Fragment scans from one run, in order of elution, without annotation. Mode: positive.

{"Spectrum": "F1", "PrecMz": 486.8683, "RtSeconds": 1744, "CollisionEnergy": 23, "mz_array": [386.4486, 376.7886, 327.9660, 321.2090, 302.2748, 292.0455, 127.9806, 95.8959, 86.8845, 61.9460], "intensity_array": [841, 999, 824, 934, 877, 876, 816, 853, 890, 908]}

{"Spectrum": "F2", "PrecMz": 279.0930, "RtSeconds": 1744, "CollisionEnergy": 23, "mz_array": [279.0932, 263.2711, 129.1038, 97.0869, 51.9547], "intensity_array": [999, 246, 264, 228, 243]}

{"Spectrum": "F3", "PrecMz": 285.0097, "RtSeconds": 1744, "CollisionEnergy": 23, "mz_array": [278.0072, 51.0609], "intensity_array": [999, 798]}

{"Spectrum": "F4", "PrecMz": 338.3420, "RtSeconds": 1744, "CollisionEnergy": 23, "mz_array": [338.3422, 236.2788, 88.9781, 51.0342], "intensity_array": [999, 266, 259, 247]}

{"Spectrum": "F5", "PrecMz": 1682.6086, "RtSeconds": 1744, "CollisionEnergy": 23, "mz_array": [652.8935, 572.1450, 433.3562, 370.0079, 330.6139, 329.4434, 326.5833, 285.2685, 278.9087, 275.3410, 251.0554, 170.7162, 152.5499], "intensity_array": [892, 999, 687, 814, 776, 645, 769, 722, 763, 686, 709, 723, 796]}

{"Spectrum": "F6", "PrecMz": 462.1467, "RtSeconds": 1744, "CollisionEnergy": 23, "mz_array": [335.2919, 260.5576, 159.5152, 148.1504, 136.3817, 81.8034, 80.6167, 73.7139, 68.8326, 57.9654], "intensity_array": [945, 832, 848, 925, 980, 959, 971, 931, 801, 999]}

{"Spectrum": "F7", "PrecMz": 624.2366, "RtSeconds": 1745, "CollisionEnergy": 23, "mz_array": [558.1543, 463.1092, 461.9818, 428.9927, 378.1740, 299.3242, 260.2718, 179.1607, 108.9184], "intensity_array": [925, 999, 905, 974, 883, 902, 914, 954, 795]}

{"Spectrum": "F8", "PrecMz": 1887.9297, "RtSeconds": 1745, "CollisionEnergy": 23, "mz_array": [1490.5682, 928.6025, 922.7850, 807.1417, 795.9070, 362.8756, 350.8140, 345.9179, 183.5797], "intensity_array": [859, 860, 999, 798, 879, 899, 933, 869, 945]}

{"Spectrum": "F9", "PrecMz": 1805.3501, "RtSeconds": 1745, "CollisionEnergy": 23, "mz_array": [1189.9541, 482.0266, 462.9177, 438.6676, 173.7067, 153.6307], "intensity_array": [999, 945, 947, 959, 830, 831]}

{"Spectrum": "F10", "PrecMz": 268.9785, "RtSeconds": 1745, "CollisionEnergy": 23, "mz_array": [268.9771, 239.2264, 168.0653, 138.0136, 121.9660, 121.8319, 51.9596], "intensity_array": [845, 893, 999, 950, 887, 812, 740]}

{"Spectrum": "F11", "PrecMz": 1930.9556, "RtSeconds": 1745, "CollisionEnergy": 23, "mz_array": [248.6778, 232.8000, 206.6159], "intensity_array": [928, 807, 999]}

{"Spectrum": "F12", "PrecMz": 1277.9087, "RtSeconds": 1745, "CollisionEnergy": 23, "mz_array": [1231.7122, 1216.9183, 1109.6780, 432.2697, 329.6844, 239.2030], "intensity_array": [999, 968, 852, 755, 906, 831]}

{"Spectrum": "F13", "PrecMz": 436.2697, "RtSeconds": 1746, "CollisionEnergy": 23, "mz_array": [302.0250, 300.0154, 136.1727, 125.0118, 97.0538], "intensity_array": [999, 936, 889, 902, 835]}

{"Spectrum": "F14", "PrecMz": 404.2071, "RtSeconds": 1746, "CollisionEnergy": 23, "mz_array": [394.7366, 353.1222, 295.9049, 232.1860, 223.0950, 201.0688], "intensity_array": [945, 928, 999, 872, 892, 846]}

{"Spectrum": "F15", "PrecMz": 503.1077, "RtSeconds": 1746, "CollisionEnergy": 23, "mz_array": [503.1076, 415.0368, 330.6998, 299.0624, 281.0507, 239.0636, 167.0559, 149.0448, 115.0467], "intensity_array": [369, 999, 323, 882, 331, 276, 652, 349, 251]}

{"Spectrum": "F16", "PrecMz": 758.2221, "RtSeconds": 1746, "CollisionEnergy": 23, "mz_array": [670.2481, 503.1075, 494.9966, 429.0888, 415.0366, 384.9399, 359.0283, 355.0701, 341.0185, 299.0618, 295.1040, 281.0510, 239.0955, 225.0430, 221.0849, 217.8128, 167.0558, 149.0451, 84.8761], "intensity_array": [54, 494, 40, 674, 496, 40, 282, 344, 114, 999, 42, 370, 248, 57, 164, 48, 58, 128, 43]}

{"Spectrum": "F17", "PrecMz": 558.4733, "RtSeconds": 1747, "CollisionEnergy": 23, "mz_array": [416.1637, 410.8733, 174.0677, 156.9934, 123.0808, 98.9487, 68.0003], "intensity_array": [899, 920, 999, 972, 769, 875, 751]}

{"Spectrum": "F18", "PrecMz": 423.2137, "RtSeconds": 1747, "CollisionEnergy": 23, "mz_array": [423.2137, 383.3658, 309.8371, 298.6722, 297.9613, 286.8580, 120.1423], "intensity_array": [999, 108, 100, 90, 93, 107, 88]}

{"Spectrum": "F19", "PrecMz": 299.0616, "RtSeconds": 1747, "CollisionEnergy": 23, "mz_array": [299.0629, 239.0751, 102.1093, 90.9476], "intensity_array": [999, 630, 629, 563]}

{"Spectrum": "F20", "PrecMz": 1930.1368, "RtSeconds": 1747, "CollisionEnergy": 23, "mz_array": [1503.8058, 1428.0127, 877.7333, 443.4570, 440.1617, 408.8792, 300.8188, 248.7109, 225.7878, 196.4870, 168.6851], "intensity_array": [947, 964, 899, 856, 859, 990, 826, 860, 845, 999, 998]}

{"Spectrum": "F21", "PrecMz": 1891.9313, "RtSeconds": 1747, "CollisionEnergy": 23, "mz_array": [1334.7869, 924.7233, 848.4786, 746.7513, 647.3361, 186.6351], "intensity_array": [883, 999, 812, 850, 858, 775]}

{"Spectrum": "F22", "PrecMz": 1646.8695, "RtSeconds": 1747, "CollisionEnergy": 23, "mz_array": [1048.1025, 754.9552, 539.3198, 340.9045, 328.3512, 269.2262, 202.0961, 171.9956, 160.9469], "intensity_array": [900, 878, 837, 854, 847, 818, 999, 814, 863]}

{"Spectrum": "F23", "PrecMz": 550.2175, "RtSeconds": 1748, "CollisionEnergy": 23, "mz_array": [458.8911, 275.3960, 251.6260, 201.0695, 167.4615, 112.7486, 106.4035, 74.1160, 63.8910, 62.8492], "intensity_array": [894, 881, 999, 938, 778, 919, 985, 919, 900, 952]}

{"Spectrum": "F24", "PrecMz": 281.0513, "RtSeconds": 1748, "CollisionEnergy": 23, "mz_array": [281.0505, 188.7256, 186.0215, 178.4783, 177.2896, 153.5463, 93.2141, 88.1037], "intensity_array": [999, 370, 377, 388, 387, 398, 370, 424]}

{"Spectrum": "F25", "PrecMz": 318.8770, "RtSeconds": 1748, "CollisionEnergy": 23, "mz_array": [271.4716, 109.9984, 60.6964], "intensity_array": [999, 838, 861]}

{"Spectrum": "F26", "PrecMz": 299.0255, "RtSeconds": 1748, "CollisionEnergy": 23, "mz_array": [276.0805, 184.1685, 73.0267], "intensity_array": [834, 999, 965]}

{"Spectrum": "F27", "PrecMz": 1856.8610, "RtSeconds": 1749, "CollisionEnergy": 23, "mz_array": [1598.4237, 1577.0022, 846.9360, 505.1317, 456.5539, 313.0550], "intensity_array": [999, 956, 856, 886, 891, 907]}

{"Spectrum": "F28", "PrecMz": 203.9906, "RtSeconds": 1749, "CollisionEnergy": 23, "mz_array": [203.9907, 59.9135], "intensity_array": [999, 108]}

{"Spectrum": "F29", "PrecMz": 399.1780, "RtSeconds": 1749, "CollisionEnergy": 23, "mz_array": [399.1777, 251.2645, 199.1411, 179.1170, 166.8150, 165.0245, 105.1383, 97.1162, 85.0250], "intensity_array": [999, 23, 26, 25, 26, 28, 24, 25, 25]}

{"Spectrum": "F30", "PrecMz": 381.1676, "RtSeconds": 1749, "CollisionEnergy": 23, "mz_array": [381.1671, 312.8609, 238.1481, 146.0638, 145.0278, 54.0525], "intensity_array": [999, 225, 81, 83, 74, 70]}

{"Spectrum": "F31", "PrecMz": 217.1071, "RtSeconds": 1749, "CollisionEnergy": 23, "mz_array": [217.1066, 161.9076, 155.0702, 114.9359, 49.9780], "intensity_array": [999, 167, 222, 175, 158]}

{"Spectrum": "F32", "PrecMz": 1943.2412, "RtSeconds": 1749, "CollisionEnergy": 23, "mz_array": [1391.8672, 882.9608, 739.3228, 506.8120, 283.1791, 203.0854, 198.6985, 159.7482], "intensity_array": [562, 657, 547, 553, 475, 999, 591, 575]}

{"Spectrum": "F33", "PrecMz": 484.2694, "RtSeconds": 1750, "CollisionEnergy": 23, "mz_array": [484.2725, 372.0209, 334.7443, 175.0586, 159.9708], "intensity_array": [893, 863, 816, 741, 999]}

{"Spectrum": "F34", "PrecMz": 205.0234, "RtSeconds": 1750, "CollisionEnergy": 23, "mz_array": [205.0231, 84.9598, 79.9719], "intensity_array": [999, 107, 104]}

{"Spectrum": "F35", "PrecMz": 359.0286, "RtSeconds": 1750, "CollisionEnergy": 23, "mz_array": [286.0936, 140.6800, 108.1177, 107.8241, 78.5344, 74.4562, 66.2638], "intensity_array": [848, 969, 903, 878, 750, 999, 874]}

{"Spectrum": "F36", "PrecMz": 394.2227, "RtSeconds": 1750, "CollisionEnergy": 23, "mz_array": [350.0127, 346.4471, 192.4564, 103.2022, 84.8339, 72.3828, 68.4361], "intensity_array": [803, 785, 689, 863, 999, 776, 793]}

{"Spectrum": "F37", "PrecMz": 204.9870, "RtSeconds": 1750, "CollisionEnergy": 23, "mz_array": [204.9868, 88.9780], "intensity_array": [999, 166]}

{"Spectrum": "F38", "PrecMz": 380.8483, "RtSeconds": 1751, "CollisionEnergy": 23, "mz_array": [341.0160, 312.8597, 146.1194, 93.9077, 93.1148], "intensity_array": [712, 999, 711, 743, 743]}

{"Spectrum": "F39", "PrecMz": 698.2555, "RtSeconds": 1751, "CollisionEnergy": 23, "mz_array": [369.1221, 361.2954, 295.1037, 239.0952, 105.8845], "intensity_array": [590, 334, 999, 607, 348]}

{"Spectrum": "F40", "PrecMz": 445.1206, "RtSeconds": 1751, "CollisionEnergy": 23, "mz_array": [392.0144, 359.0283, 348.6851, 341.0188, 199.9110, 95.8683], "intensity_array": [470, 999, 466, 578, 440, 476]}

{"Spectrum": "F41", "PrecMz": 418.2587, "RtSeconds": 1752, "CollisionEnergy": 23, "mz_array": [333.4806, 214.5538, 163.7300, 137.2087, 123.3806, 95.1393, 92.5221, 79.4358, 78.6080, 67.0606, 64.7581, 59.7040, 59.5336, 58.1464, 57.8684], "intensity_array": [810, 846, 782, 854, 999, 796, 896, 795, 798, 877, 843, 894, 852, 985, 928]}

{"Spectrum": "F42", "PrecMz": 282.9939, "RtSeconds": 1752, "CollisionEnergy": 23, "mz_array": [267.2745, 146.9478, 138.0031], "intensity_array": [939, 844, 999]}

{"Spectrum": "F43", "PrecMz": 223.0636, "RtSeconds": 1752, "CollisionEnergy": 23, "mz_array": [223.0639, 200.8113, 185.1596, 155.8213, 148.1316, 143.9680, 92.0792], "intensity_array": [999, 254, 256, 239, 271, 232, 237]}

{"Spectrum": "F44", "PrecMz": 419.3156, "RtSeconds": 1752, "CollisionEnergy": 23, "mz_array": [413.4128, 375.2715, 268.9893, 230.8114, 222.8195, 175.8650, 158.0667], "intensity_array": [999, 991, 976, 829, 779, 846, 707]}

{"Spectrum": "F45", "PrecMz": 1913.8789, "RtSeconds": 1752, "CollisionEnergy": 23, "mz_array": [661.2558, 566.6802, 397.0293, 366.0972, 263.7761, 225.2177, 195.5197, 180.0529, 175.4640], "intensity_array": [966, 981, 910, 997, 944, 986, 894, 999, 910]}

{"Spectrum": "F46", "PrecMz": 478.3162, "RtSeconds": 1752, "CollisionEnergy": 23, "mz_array": [243.2363, 202.0889, 194.8687, 53.8917], "intensity_array": [469, 999, 535, 509]}

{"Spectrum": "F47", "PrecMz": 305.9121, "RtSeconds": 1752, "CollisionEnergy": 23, "mz_array": [272.6086, 226.9598, 222.7316, 214.6295, 148.0599, 109.7471, 66.1577, 56.8140], "intensity_array": [999, 768, 850, 907, 775, 958, 829, 765]}

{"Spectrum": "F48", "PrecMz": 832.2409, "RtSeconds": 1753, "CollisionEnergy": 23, "mz_array": [812.7889, 698.5170, 552.8821, 547.4592, 540.3533, 503.1083, 429.0890, 415.0374, 355.0695, 299.0616, 281.0510, 246.9831, 239.0956, 221.0850, 172.1595, 169.1114, 167.0547, 122.9708, 107.9667], "intensity_array": [106, 73, 82, 86, 72, 140, 227, 171, 999, 392, 138, 89, 151, 132, 79, 73, 102, 85, 82]}

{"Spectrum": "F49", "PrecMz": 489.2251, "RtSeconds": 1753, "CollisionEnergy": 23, "mz_array": [489.2239, 478.1937, 460.4796, 242.1011, 194.2219, 143.1267, 103.9053, 96.0027, 65.0217], "intensity_array": [999, 93, 110, 86, 82, 95, 87, 85, 77]}

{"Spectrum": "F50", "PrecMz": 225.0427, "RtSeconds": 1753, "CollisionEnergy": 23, "mz_array": [225.0430, 202.0657, 164.9610, 120.1007, 59.0026], "intensity_array": [999, 660, 415, 398, 431]}

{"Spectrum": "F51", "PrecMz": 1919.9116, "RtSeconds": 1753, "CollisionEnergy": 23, "mz_array": [1180.7621, 797.1157, 667.8353, 586.7062, 288.2976, 242.1261, 202.0887, 190.6068, 175.9590], "intensity_array": [617, 509, 557, 573, 505, 502, 999, 499, 518]}

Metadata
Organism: Homo sapiens
Instrument: Thermo Orbitrap Exploris 240
This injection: strain: HFF-hTERT fibroblasts; time: 72 hours post infection; treatment: HCMV infection (TB40/E-GFP); material: cultured fibroblast cells; chromatography: Reversed phase; Phenomenex Kinetex C18 (100 x 2.1mm,2.6um)
Project: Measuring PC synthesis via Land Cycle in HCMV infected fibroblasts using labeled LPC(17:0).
